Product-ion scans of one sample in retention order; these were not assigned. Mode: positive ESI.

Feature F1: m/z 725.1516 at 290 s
         m/z        Abund
-------------------------
     725.150         1000
     589.101          145
     547.470           79
     481.073           77
     466.057          108
     442.069          231
     427.038          109
     381.039          117
     374.053          106
     318.109          104
     205.083          130
     135.044           76
      96.056          308
      91.864           96

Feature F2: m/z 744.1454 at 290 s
         m/z        Abund
-------------------------
     421.044          726
     403.034         1000
     318.017          327
     290.022          261

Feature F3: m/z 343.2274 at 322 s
         m/z        Abund
-------------------------
     343.223         1000
     325.216          641
     149.096          288
     131.085          451
     129.070          284
     119.086          283
     117.070          309
     105.070          343
      95.086          286
      93.070          396
      91.054          424
      81.070          458
      79.054          349
      67.055          444

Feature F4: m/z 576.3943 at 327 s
         m/z        Abund
-------------------------
     576.398          228
     545.351           91
     451.379          270
     412.369         1000
     395.342          633
     182.059          415
     126.020          103
     105.068          100
      95.084          103
      93.068          119
      91.053          108
      81.069          106
      79.053           97
      67.053           91

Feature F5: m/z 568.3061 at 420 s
         m/z        Abund
-------------------------
     568.304          108
     508.285         1000
     289.074           99
     288.066          585
     262.051           62
     184.112           58

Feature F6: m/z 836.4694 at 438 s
         m/z        Abund
-------------------------
     496.342          526
     436.321          220
     341.136         1000
     257.103          149
     192.101           53
     180.101           73
     178.086           56
     166.087          139
     152.070           53

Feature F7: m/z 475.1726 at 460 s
         m/z        Abund
-------------------------
     475.172         1000
     457.303           48
     398.313           58
     391.140          665
     287.165           51
     269.103          421
     142.092           42
     141.011           45
     141.001           41
      83.086           60
      63.885           36
      51.063           37

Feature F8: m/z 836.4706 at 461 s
         m/z        Abund
-------------------------
     779.265           69
     688.932           68
     496.342          625
     436.321          258
     370.667           64
     341.136         1000
     325.374           80
     257.104           84
     207.998          129
     180.101           67
     178.086           67
     166.087          199
     157.051           61
     136.895           54

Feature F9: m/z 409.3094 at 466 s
         m/z        Abund
-------------------------
     409.315          670
     391.300          382
     213.127          105
     191.107         1000
     175.112          115
     173.096          886
     127.061          289
     123.117          413
     107.085          172
      96.081          129
      95.085          210
      93.070          184
      81.070          538
      79.054          110

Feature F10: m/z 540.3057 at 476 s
         m/z        Abund
-------------------------
     540.299           93
     480.347          104
     480.285         1000
     458.302          568
     414.312           56
     260.065           66
     238.084           73

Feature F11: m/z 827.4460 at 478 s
         m/z        Abund
-------------------------
     465.129           78
     447.119          179
     436.322           63
     385.162         1000
     367.151          707
     367.105           45
     257.103          303
     245.114          183
     135.067           87
     135.043           54
      83.061           42

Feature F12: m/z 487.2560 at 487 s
         m/z        Abund
-------------------------
     487.254         1000
     469.299           28
     196.958           47
     182.980           67
     181.971           52
     180.963           27
     142.948           26
     141.940           36
     124.937          481
      69.070           20

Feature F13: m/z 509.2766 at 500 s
         m/z        Abund
-------------------------
     509.272         1000
     449.306           89
     341.136          109
     332.126           54
     257.104          497
     142.826           55
     135.067          378

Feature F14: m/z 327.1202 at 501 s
         m/z        Abund
-------------------------
     327.120         1000
     257.103          849
     203.847           37
     135.066          251
     120.056           36

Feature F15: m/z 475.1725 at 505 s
         m/z        Abund
-------------------------
     475.172         1000
     391.141          602
     311.158           53
     274.085           52
     269.103          395
     113.919           49
      63.070           48
      62.065           37
      56.949           36

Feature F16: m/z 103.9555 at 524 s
         m/z        Abund
-------------------------
      62.929         1000
      60.081          297
      58.066           55

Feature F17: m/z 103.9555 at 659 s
         m/z        Abund
-------------------------
      62.929         1000

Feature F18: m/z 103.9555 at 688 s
         m/z        Abund
-------------------------
      62.929         1000

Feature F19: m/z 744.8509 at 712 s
         m/z        Abund
-------------------------
     404.914           45
     336.927          252
     226.951           72
     200.952         1000
     158.964           54
      90.977           66
      64.978          483

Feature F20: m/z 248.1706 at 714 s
         m/z        Abund
-------------------------
     127.061          180
     125.091          832
     124.087         1000
      67.054           46

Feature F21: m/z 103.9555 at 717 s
         m/z        Abund
-------------------------
      99.003           65
      97.008          776
      78.997          111
      62.929         1000

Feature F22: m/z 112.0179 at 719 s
         m/z        Abund
-------------------------
     106.963          237
      98.007          446
      89.002          943
      88.952          793
      88.004           55
      70.942         1000

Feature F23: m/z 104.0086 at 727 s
         m/z        Abund
-------------------------
      99.003           76
      97.008         1000
      78.997          143
      62.929          521
      60.987           51

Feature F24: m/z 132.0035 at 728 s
         m/z        Abund
-------------------------
     122.019          461
     121.966          250
     113.964          692
     108.958          205
      99.003          235
      97.008           80
      90.948          732
      90.903          176
      89.002           43
      88.004          100
      72.937         1000
      62.929          284

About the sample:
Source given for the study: environmental samples
MS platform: Q Exactive
Preparation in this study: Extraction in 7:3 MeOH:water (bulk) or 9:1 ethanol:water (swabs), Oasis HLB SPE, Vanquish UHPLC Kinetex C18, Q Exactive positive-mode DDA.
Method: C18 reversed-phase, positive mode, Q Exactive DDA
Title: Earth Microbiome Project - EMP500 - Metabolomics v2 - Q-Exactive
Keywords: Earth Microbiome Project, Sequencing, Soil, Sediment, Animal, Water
